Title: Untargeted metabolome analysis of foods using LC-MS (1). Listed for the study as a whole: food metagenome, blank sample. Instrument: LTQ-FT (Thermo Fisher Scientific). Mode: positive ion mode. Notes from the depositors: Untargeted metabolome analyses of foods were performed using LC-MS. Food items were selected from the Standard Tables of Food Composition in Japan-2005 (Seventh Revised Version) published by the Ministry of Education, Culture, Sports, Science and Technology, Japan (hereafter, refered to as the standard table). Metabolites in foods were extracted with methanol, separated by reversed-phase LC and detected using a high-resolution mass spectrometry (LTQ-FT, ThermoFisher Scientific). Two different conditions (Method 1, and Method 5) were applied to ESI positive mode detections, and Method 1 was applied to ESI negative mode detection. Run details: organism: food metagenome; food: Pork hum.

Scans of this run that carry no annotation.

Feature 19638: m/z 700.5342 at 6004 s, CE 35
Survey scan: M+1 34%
Big peaks, > 50 %:
589.600	603.535	563.563	685.316	391.297
Mid-size peaks, 10–50 %:
409.442	655.923	583.167	573.547	463.479	407.148	577.524	477.460	643.622	519.161	315.032	616.844	353.078	511.315	433.231	389.372	585.519	431.284	351.385	350.662
Small peaks, ≤ 10 %:
635.394	349.146	649.547	470.944	625.570	405.278	323.381	491.566	503.408	548.659	459.425

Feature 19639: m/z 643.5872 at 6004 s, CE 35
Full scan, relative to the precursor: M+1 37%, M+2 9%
Big peaks, > 50 %:
625.486	463.227
Mid-size peaks, 10–50 %:
626.532	607.554	464.265	546.374
Small peaks, ≤ 10 %:
598.467	335.264	401.274	503.609	393.663	479.691	557.374	521.998	505.337	541.359	283.146	517.525

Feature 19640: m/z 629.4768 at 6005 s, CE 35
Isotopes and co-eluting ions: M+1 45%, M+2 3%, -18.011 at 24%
Big peaks, > 50 %:
611.475
Small peaks, ≤ 10 %:
555.510	515.485	593.604	511.419	497.598

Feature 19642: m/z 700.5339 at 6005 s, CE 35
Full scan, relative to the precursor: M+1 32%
Big peaks, > 50 %:
683.748
Mid-size peaks, 10–50 %:
627.686	507.585	682.528	349.364	351.370	614.615	647.416	585.319	573.523	684.714	612.556	511.122	481.666	665.469	390.329	666.502	687.435	508.400	610.278	686.256	619.533	367.241	317.264	561.392	615.950	578.715	600.770	601.803	574.624
Small peaks, ≤ 10 %:
644.390	631.627	577.767	333.272	603.527	525.469

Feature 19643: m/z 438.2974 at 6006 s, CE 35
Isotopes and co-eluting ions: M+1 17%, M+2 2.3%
Big peaks, > 50 %:
420.335
Mid-size peaks, 10–50 %:
284.350

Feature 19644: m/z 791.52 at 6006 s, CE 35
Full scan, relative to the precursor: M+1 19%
Big peaks, > 50 %:
773.431	774.261	772.521
Mid-size peaks, 10–50 %:
633.341	755.517	655.529	632.306	610.718	672.385	614.572	615.560	397.192	654.467	736.595	754.267	673.614	763.991	730.105
Small peaks, ≤ 10 %:
643.621	459.089	686.050	391.279	737.499	442.453	492.441	751.232	711.661	747.721	705.609

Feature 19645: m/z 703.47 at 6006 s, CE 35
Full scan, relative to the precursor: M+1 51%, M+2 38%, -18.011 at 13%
Big peaks, > 50 %:
685.455	391.440	563.505	603.542	589.522
Mid-size peaks, 10–50 %:
686.375	335.340	577.476	353.221	564.372	559.485	619.656	590.531	407.338	587.694	641.811
Small peaks, ≤ 10 %:
677.656	351.262	504.338	317.148	503.233	433.856	573.571	579.390	604.480	368.336	409.426	535.660	333.192	350.352	283.215	598.497	315.110	575.647	476.339	591.587

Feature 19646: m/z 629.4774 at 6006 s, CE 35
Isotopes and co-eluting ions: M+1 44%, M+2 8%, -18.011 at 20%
Big peaks, > 50 %:
611.537
Mid-size peaks, 10–50 %:
515.532	593.589
Small peaks, ≤ 10 %:
610.382	519.320	503.487	608.093	598.256

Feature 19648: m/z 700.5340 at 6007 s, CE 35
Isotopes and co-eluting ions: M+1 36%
Big peaks, > 50 %:
683.554
Mid-size peaks, 10–50 %:
682.586	686.454	405.331	349.315	615.511	407.220	391.198	587.662	601.353	645.714	278.073	335.284	602.865	561.584	631.680	573.725	351.382	626.623	409.193	673.469	559.702	665.260	511.157	367.295
Small peaks, ≤ 10 %:
406.202	603.669	529.534	317.355	684.483	403.415	333.399	588.647	574.465	373.235	505.536

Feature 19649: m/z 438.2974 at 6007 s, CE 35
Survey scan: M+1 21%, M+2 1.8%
Big peaks, > 50 %:
420.340
Mid-size peaks, 10–50 %:
284.331
Small peaks, ≤ 10 %:
407.298

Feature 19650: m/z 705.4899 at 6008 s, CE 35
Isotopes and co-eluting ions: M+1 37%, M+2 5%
Big peaks, > 50 %:
409.360	353.257
Mid-size peaks, 10–50 %:
605.512	547.442	410.398	606.522	354.358	687.662	375.359	319.353
Small peaks, ≤ 10 %:
591.599	548.395	577.753	688.831	565.655	337.260

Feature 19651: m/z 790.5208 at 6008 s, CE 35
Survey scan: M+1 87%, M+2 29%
Big peaks, > 50 %:
773.388	755.480
Mid-size peaks, 10–50 %:
655.413	774.498	754.445	633.372	772.388	632.312	614.705	673.491	654.476	615.631	736.217
Small peaks, ≤ 10 %:
491.091	672.339	729.652	492.226	737.446	747.612	614.008	596.500	351.359	775.290	532.452	760.842

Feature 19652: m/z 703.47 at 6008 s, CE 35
Big peaks, > 50 %:
603.612	685.466	391.439	335.228	563.513	589.551	686.386
Mid-size peaks, 10–50 %:
577.663	684.375	604.497	409.371	353.311	503.376	575.598	407.473	617.841	602.935	333.209	573.274	283.305	591.544	564.477	393.438	593.354	578.615	373.253
Small peaks, ≤ 10 %:
464.273	629.491	519.442	590.420	463.428	588.891	547.787	619.501	647.546	585.659

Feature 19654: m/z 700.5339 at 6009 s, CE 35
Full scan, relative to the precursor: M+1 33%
Big peaks, > 50 %:
683.490	405.411
Mid-size peaks, 10–50 %:
682.607	367.331	587.423	574.560	349.384	389.312	409.221	614.924	373.457	627.753	647.583	407.302	601.614	646.643	648.407	685.319	489.782	351.396	640.586	645.789	644.568	350.341	665.410
Small peaks, ≤ 10 %:
561.582	613.471	615.675	335.391	673.553	431.338	670.271	433.212	317.326	529.512	635.573

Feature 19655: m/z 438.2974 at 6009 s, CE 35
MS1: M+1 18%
Big peaks, > 50 %:
420.338
Mid-size peaks, 10–50 %:
284.328
Small peaks, ≤ 10 %:
407.236

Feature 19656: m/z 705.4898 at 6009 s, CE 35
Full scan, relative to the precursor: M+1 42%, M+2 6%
Big peaks, > 50 %:
409.355	353.263
Mid-size peaks, 10–50 %:
605.623	547.447	687.582	375.281	354.378	410.300	319.294
Small peaks, ≤ 10 %:
548.528	391.306	606.584	565.618	337.314	688.593	621.464	393.356

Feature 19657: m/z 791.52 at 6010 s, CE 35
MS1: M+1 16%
Big peaks, > 50 %:
773.499	755.505
Mid-size peaks, 10–50 %:
772.484	655.473	632.362	754.402	654.504	614.413	633.349	774.466	283.300	672.373	673.471	650.445	615.686	491.244
Small peaks, ≤ 10 %:
737.288	532.216	763.580	691.877	494.459	745.761	685.742	631.424	538.264	752.505	557.486	500.916

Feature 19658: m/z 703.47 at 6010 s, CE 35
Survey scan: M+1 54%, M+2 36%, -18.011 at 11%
Big peaks, > 50 %:
685.463	603.497	589.428	391.404	335.258
Mid-size peaks, 10–50 %:
563.435	686.518	407.257	353.326	619.534	577.593	409.490	503.538	684.516	617.672	590.555	351.303	373.169	604.455	578.629	504.448	575.690
Small peaks, ≤ 10 %:
576.513	649.642	573.580	333.310	585.534	314.843	587.434	463.401	591.480	531.537	389.087	423.290	336.345	256.276

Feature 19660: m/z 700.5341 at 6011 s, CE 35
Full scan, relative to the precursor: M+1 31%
Big peaks, > 50 %:
681.521
Mid-size peaks, 10–50 %:
664.435	682.535	629.375	628.474	683.589	647.580	507.459	613.237	545.751	643.461	601.486	573.514	351.360	349.172	646.557	645.619	575.546	650.480	407.053	313.234	425.384	559.501	547.654	333.199	651.399	525.425	663.630	423.289	571.503
Small peaks, ≤ 10 %:
564.569	587.558	424.394	611.628	373.347	337.180

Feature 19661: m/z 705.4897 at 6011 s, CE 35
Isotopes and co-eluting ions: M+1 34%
Big peaks, > 50 %:
409.317	353.253
Mid-size peaks, 10–50 %:
547.428	605.526	410.312	687.593	354.224	606.601
Small peaks, ≤ 10 %:
688.467	335.416	565.429	393.361	548.515	577.548	337.331

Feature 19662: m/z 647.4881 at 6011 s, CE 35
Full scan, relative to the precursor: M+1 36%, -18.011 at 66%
Big peaks, > 50 %:
629.498
Mid-size peaks, 10–50 %:
531.512	611.520
Small peaks, ≤ 10 %:
351.307	353.191	573.430	421.475	547.389	369.293

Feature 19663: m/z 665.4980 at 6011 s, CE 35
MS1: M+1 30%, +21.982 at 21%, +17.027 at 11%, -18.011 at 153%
Big peaks, > 50 %:
647.518
Mid-size peaks, 10–50 %:
629.516	379.664	615.492
Small peaks, ≤ 10 %:
529.791	616.445	573.617	400.477	485.313	459.549	475.824	507.697	493.161

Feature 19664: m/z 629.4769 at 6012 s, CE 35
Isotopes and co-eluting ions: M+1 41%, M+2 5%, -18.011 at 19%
Big peaks, > 50 %:
611.549
Mid-size peaks, 10–50 %:
610.663
Small peaks, ≤ 10 %:
515.400	593.811	277.149	537.575	555.644	519.580	529.471	597.330

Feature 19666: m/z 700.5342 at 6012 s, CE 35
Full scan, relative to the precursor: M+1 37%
Big peaks, > 50 %:
681.512
Mid-size peaks, 10–50 %:
682.418	683.653	647.496	507.378	547.504	524.638	629.490	654.553	313.166	657.678	353.218	622.303	615.597	571.111	655.454	633.169	601.145	349.234	446.529	664.561	546.370	559.297	557.480	645.761	529.767	646.574	335.307	632.443	613.592	491.676
Small peaks, ≤ 10 %:
538.669	390.854	626.569	505.786	564.735

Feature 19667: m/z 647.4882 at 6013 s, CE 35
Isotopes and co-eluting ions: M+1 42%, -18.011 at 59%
Big peaks, > 50 %:
629.467
Mid-size peaks, 10–50 %:
531.522	611.489	489.371
Small peaks, ≤ 10 %:
601.676	351.293	555.710	523.159	628.767	529.351	449.149

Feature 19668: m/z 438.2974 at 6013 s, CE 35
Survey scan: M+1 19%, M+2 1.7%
Big peaks, > 50 %:
420.350
Mid-size peaks, 10–50 %:
421.336

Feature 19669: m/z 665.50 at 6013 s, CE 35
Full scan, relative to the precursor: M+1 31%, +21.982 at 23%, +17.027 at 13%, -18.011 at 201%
Big peaks, > 50 %:
647.462
Mid-size peaks, 10–50 %:
629.595	353.312	611.585	417.409
Small peaks, ≤ 10 %:
485.367	531.552	328.384	621.482	628.362	369.321	327.249	648.394	646.352	627.558	547.479	609.525	279.252	561.366	607.817

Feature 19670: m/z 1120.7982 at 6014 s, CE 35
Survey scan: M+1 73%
Big peaks, > 50 %:
752.493	1102.698	1005.410	670.590	652.781	989.957	1032.490	884.215	585.685
Mid-size peaks, 10–50 %:
630.477	966.586	765.679	1044.508	440.371	770.440	878.252	923.643	709.473	815.689	508.672	868.217	519.164	438.284	1099.821	683.437	793.622	806.472	1008.676	706.655	343.932	603.584
Small peaks, ≤ 10 %:
590.620

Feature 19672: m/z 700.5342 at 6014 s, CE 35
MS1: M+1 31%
Big peaks, > 50 %:
647.457	683.055	507.369	664.963	681.531	629.626	683.831
Mid-size peaks, 10–50 %:
312.196	525.664	538.648	417.195	381.118	369.746	296.030	625.457	351.326	425.494	389.277	546.453	405.265	353.191	590.459	614.667	517.231	627.724	547.578	465.531	572.368	403.261	369.136	589.540
Small peaks, ≤ 10 %:
655.558	487.043	498.305	598.532	601.374

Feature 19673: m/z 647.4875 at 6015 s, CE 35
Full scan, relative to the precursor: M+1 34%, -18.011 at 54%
Big peaks, > 50 %:
629.475
Mid-size peaks, 10–50 %:
531.542	611.545
Small peaks, ≤ 10 %:
519.557	513.505	353.182	489.488	351.195	277.259

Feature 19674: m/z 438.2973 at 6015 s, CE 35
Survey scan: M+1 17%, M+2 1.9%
Big peaks, > 50 %:
420.336
Mid-size peaks, 10–50 %:
421.307	284.342

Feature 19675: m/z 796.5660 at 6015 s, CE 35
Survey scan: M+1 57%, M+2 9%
Big peaks, > 50 %:
779.486	778.531
Mid-size peaks, 10–50 %:
547.505	712.666	416.481	643.456	423.015	501.427	648.433	533.745	733.563	507.527	554.051	420.362	678.436	283.338
Small peaks, ≤ 10 %:
729.553	581.459	466.312	525.390	599.210	761.821	478.389	250.092	638.699	262.119	654.575

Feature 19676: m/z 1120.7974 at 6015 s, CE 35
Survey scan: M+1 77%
Big peaks, > 50 %:
806.615	439.123	788.739	889.884
Mid-size peaks, 10–50 %:
1028.931	469.276	752.626	878.269	670.535	409.362	1102.503	783.293	1005.623	415.312	770.646	1017.530	1064.332	1023.360	553.100	507.387	560.375	1045.902	789.646	438.468	879.230	1072.752	944.678	958.523
Small peaks, ≤ 10 %:
667.413	425.369	587.490	911.572

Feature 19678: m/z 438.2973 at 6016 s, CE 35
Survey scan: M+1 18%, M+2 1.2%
Big peaks, > 50 %:
420.353	421.376
Mid-size peaks, 10–50 %:
284.300	285.325

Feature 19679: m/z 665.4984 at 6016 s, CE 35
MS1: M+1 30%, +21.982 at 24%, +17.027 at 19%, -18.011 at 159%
Big peaks, > 50 %:
647.545
Mid-size peaks, 10–50 %:
629.484	329.408
Small peaks, ≤ 10 %:
397.428	283.144	483.397	417.878	532.699	353.317	605.558	377.419	485.499	609.494	443.350

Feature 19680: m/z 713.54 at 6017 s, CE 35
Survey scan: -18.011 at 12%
Big peaks, > 50 %:
545.429	546.567
Mid-size peaks, 10–50 %:
431.258	646.616	423.468	627.538	527.396	505.305	645.547	628.654	610.426	277.252	463.378	352.388	563.467
Small peaks, ≤ 10 %:
506.195	327.408	353.385	451.455	492.419	331.382	432.030	489.428	523.377	467.345	487.585	528.644	454.791	229.264	535.826	418.429	529.680	361.275	409.149	532.177	564.419

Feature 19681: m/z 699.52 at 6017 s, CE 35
Big peaks, > 50 %:
680.595	681.552
Mid-size peaks, 10–50 %:
333.300	424.485	631.619	369.327	682.658	585.623	627.426	580.058
Small peaks, ≤ 10 %:
389.097	409.186	664.712	650.306	614.533	442.429	423.240	525.546	649.306	353.182	613.471	511.504	563.633	552.572	564.472	367.071	646.226	375.285	537.420	412.437	528.555	546.509	587.599	625.787	643.771	498.511

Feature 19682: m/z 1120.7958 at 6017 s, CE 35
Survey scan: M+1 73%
Big peaks, > 50 %:
990.120	1102.546
Mid-size peaks, 10–50 %:
923.584	1005.637	1075.694	1045.611	688.769	944.676	630.594	958.651	883.722	1007.909	802.422	757.578	956.467	670.303	645.502	1020.648	1023.471	1002.292	621.635	1066.427
Small peaks, ≤ 10 %:
848.539	577.566	613.753	790.768	788.586	473.561	770.293	836.302	971.424	973.622	784.659	1084.783	843.552	789.673

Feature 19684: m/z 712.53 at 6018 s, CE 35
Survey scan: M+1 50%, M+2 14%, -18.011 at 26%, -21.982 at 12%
Big peaks, > 50 %:
545.462
Mid-size peaks, 10–50 %:
527.488	645.484	505.395	627.565	463.452	423.350	351.227	445.359	563.310	693.575	609.627	453.502
Small peaks, ≤ 10 %:
491.482	663.390	694.428	668.469	435.492	517.514	429.317	471.430	385.047	431.308	617.672

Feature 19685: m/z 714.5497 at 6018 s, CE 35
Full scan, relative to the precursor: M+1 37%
Big peaks, > 50 %:
547.393	507.378	629.527
Mid-size peaks, 10–50 %:
647.430	529.439	353.221	548.511	630.558	508.411	489.460	665.453
Small peaks, ≤ 10 %:
611.526	648.427	565.390	525.202	530.489	697.439	526.367
